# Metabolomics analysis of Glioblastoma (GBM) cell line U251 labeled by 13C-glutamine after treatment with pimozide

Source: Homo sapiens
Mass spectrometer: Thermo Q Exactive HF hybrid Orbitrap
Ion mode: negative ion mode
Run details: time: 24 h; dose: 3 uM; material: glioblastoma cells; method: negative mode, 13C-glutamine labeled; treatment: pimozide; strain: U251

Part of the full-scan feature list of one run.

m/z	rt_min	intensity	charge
359.043	1.08	2.2e5	-
252.857	1.08	2.2e5	-
132.049	1.08	9.0e5	-
230.000	1.08	7.5e5	-
170.997	1.08	7.1e5	-
385.956	1.08	5.9e5	-
319.921	1.08	5.5e5	-
152.083	1.08	5.3e5	-
409.986	1.08	2.2e5	-
208.018	1.09	1.5e6	-
119.054	1.09	7.6e5	-
303.001	1.09	6.8e5	-
352.958	1.09	5.8e5	-
228.860	1.09	2.4e5	-
319.113	1.09	2.0e5	-
277.050	1.09	9.2e5	-
410.917	1.09	7.9e5	-
74.025	1.09	7.8e5	-
242.080	1.09	6.9e5	-
214.048	1.09	6.7e5	-
194.002	1.09	6.5e5	-
168.043	1.09	6.3e5	-
270.037	1.09	5.9e5	-
104.063	1.09	5.1e5	-
400.037	1.09	5.0e5	-
466.878	1.09	4.6e5	-
138.971	1.09	4.6e5	-
171.038	1.09	2.8e5	-
388.936	1.09	2.7e5	-
424.895	1.09	2.5e5	-
264.926	1.09	2.5e5	-
352.027	1.09	2.5e5	-
168.836	1.09	2.0e5	-
191.985	1.09	1.9e5	-
248.863	1.09	8.3e5	-
154.028	1.09	7.4e5	-
386.938	1.09	6.3e5	-
170.902	1.09	6.3e5	-
350.030	1.09	6.2e5	-
270.974	1.09	2.7e5	-
248.055	1.09	2.5e5	-
220.797	1.09	2.3e5	-
174.046	1.10	1.1e6	-
85.004	1.10	1.1e6	-
159.845	1.10	2.0e5	-
176.043	1.10	6.9e5	-
189.035	1.10	5.8e5	-
216.881	1.10	5.7e5	-
276.128	1.10	2.6e5	-
407.989	1.10	2.6e5	-
192.988	1.10	5.6e5	-
98.974	1.10	2.0e5	-
82.972	1.11	1.6e6	-
328.980	1.11	7.3e5	-
390.979	1.11	4.8e5	-
252.857	1.11	1.8e5	-
369.078	1.11	1.3e6	-
442.039	1.11	1.0e6	-
315.080	1.11	7.2e5	-
422.020	1.11	5.0e5	-
468.875	1.11	5.0e5	-
287.939	1.11	2.6e5	-
401.045	1.11	2.5e5	-
337.062	1.11	2.5e5	-
120.012	1.11	1.2e6	-
377.086	1.11	5.7e5	-
207.004	1.11	3.8e5	-
479.980	1.11	2.2e5	-
287.986	1.12	8.7e5	-
482.961	1.12	6.6e5	-
269.014	1.12	6.3e5	1
147.043	1.12	4.9e5	-
444.036	1.12	4.7e5	-
504.039	1.12	4.4e5	-
406.062	1.12	9.3e5	-
174.088	1.12	6.4e5	-
276.883	1.12	4.1e5	-
462.036	1.12	2.4e5	-
467.055	1.12	2.2e5	-
130.889	1.12	2.2e5	-
235.942	1.12	2.2e5	-
212.023	1.12	1.8e6	-
308.005	1.12	7.2e5	-
244.022	1.12	6.9e5	-
219.062	1.12	1.9e5	-
200.015	1.12	2.5e5	-
389.943	1.12	1.9e5	-
329.987	1.13	1.8e6	-
189.051	1.13	1.6e6	-
327.944	1.13	1.5e6	-
192.018	1.13	1.4e6	-
379.063	1.13	1.2e6	-
269.983	1.13	1.1e6	-
176.936	1.13	9.8e5	-
247.057	1.13	9.7e5	-
347.927	1.13	7.8e5	-
464.021	1.13	5.9e5	-
349.924	1.13	5.4e5	-
521.981	1.13	4.7e5	-
286.995	1.13	4.6e5	-
